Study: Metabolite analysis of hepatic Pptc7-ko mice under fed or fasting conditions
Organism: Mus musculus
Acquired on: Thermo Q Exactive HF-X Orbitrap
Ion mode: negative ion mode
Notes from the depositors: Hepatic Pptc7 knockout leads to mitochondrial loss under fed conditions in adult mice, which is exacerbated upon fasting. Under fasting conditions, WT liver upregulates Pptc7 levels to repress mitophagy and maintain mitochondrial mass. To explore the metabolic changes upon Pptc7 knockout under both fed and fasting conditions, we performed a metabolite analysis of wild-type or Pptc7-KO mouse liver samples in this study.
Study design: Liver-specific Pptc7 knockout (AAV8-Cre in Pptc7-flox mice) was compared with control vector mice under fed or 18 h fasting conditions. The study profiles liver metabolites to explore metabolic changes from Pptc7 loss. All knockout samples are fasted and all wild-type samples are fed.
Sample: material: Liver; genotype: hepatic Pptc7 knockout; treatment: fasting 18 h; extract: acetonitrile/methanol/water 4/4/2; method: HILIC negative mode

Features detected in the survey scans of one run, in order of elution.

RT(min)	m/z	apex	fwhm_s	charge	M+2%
10.75	260.9707	8.1e5	2	-	-
10.75	114.9349	5.9e5	3	-	-
10.76	239.0340	1.2e6	5	-	-
10.76	224.0406	6.8e5	3	-	-
10.76	123.9009	6.3e5	8	-	-
10.77	188.1032	7.5e5	4	-	-
10.77	132.6397	6.0e5	8	-	-
10.77	133.3885	5.6e5	8	-	-
10.78	535.0371	4.2e6	4	1	-
10.78	72.9920	3.4e6	4	-	-
10.78	308.9917	2.7e6	5	1	-
10.78	275.0214	1.4e6	3	-	-
10.78	90.0267	6.3e5	16	-	-
10.79	91.0291	1.2e6	7	-	-
10.79	154.8757	1.0e6	7	-	-
10.79	331.9475	8.9e5	4	-	-
10.79	130.0615	6.7e5	3	-	-
10.79	140.9077	6.1e5	5	-	-
10.79	133.4699	6.0e5	6	3	-
10.80	235.9532	3.7e6	4	-	-
10.80	146.9649	2.5e6	4	-	-
10.80	310.9018	2.5e6	8	-	-
10.80	208.9339	2.1e6	4	-	-
10.80	232.9387	1.8e6	4	-	-
10.80	313.9307	1.6e6	2	-	-
10.80	217.9913	1.1e6	4	-	-
10.80	370.8684	1.0e6	7	1	21
10.80	210.9311	8.8e5	3	-	-
10.81	134.8935	2.3e6	7	-	-
10.81	231.0982	2.2e6	5	1	-
10.81	292.8913	2.0e6	7	-	-
10.81	96.9751	1.8e6	14	-	-
10.81	336.8983	1.3e6	7	1	16
10.81	136.8904	7.6e5	6	-	-
10.81	216.0983	6.0e5	3	-	-
10.82	133.1112	5.1e6	2	-	-
10.82	133.0936	9.6e5	3	-	-
10.82	132.9336	7.8e5	3	-	-
10.82	114.9353	5.8e5	5	-	-
10.83	161.0559	3.2e6	5	-	-
